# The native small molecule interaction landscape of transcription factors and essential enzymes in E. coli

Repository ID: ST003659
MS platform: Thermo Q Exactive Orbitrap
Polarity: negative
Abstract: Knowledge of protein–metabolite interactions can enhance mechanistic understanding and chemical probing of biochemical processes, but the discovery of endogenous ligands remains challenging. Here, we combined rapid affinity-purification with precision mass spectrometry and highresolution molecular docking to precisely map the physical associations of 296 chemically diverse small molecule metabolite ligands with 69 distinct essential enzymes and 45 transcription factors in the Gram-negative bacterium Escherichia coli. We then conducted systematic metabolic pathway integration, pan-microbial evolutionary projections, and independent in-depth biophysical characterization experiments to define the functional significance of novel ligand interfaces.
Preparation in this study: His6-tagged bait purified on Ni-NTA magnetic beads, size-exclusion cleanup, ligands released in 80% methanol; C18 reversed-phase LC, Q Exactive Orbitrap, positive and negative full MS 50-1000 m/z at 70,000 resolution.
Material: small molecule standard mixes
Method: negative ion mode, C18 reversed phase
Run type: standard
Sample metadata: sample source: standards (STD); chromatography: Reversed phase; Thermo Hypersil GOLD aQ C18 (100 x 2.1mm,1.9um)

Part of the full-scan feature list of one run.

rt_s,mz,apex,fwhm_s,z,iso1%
429,309.279,1.5e5,14,-,-
430,383.316,1.8e5,24,-,-
430,467.303,1.7e5,36,-,-
431,343.303,2.6e5,40,1,22
432,479.446,3.1e5,15,1,40
434,593.514,1.6e5,18,1,43
437,465.306,2.8e6,36,1,32
437,297.279,2.5e6,10,1,22
437,455.278,2.4e5,44,-,-
444,327.308,9.3e5,104,1,22
444,367.357,6.4e5,16,1,27
445,507.477,1.0e6,16,1,37
448,397.332,2.5e5,25,1,30
452,311.295,1.6e6,14,1,20
455,381.373,5.1e5,20,1,30
456,521.493,2.0e5,20,1,40
460,637.589,3.4e5,16,1,42
467,395.389,1.4e5,27,1,30
472,549.524,5.9e5,19,1,42
476,409.404,3.9e5,22,-,-
479,425.363,1.7e5,34,-,-
485,339.326,5.0e5,20,1,23
487,423.420,3.7e5,27,1,30
491,220.965,2.1e5,96,-,-
491,356.940,1.8e5,94,-,-
492,288.953,2.2e5,93,-,-
492,424.927,1.5e5,85,-,-
496,520.909,1.8e5,96,-,-
496,176.983,1.8e5,115,-,-
496,492.914,1.5e5,84,-,-
500,353.342,2.7e5,31,1,25
506,591.571,3.2e5,29,-,-
510,592.575,1.4e5,28,-,-
511,451.451,2.4e5,31,-,-
512,384.935,2.7e5,110,-,-
513,316.947,5.5e5,129,-,-
513,238.931,2.3e5,139,-,-
517,452.922,2.0e5,110,-,-
525,581.526,4.8e5,8,1,41
526,367.357,5.7e5,27,1,27
526,827.588,1.7e5,7,1,65
527,465.467,2.2e5,37,1,33
537,841.604,4.5e5,7,1,51
544,633.618,1.8e5,39,1,53
545,381.373,2.7e5,34,1,27
572,609.557,7.8e5,9,1,43
572,599.528,2.1e5,9,1,40
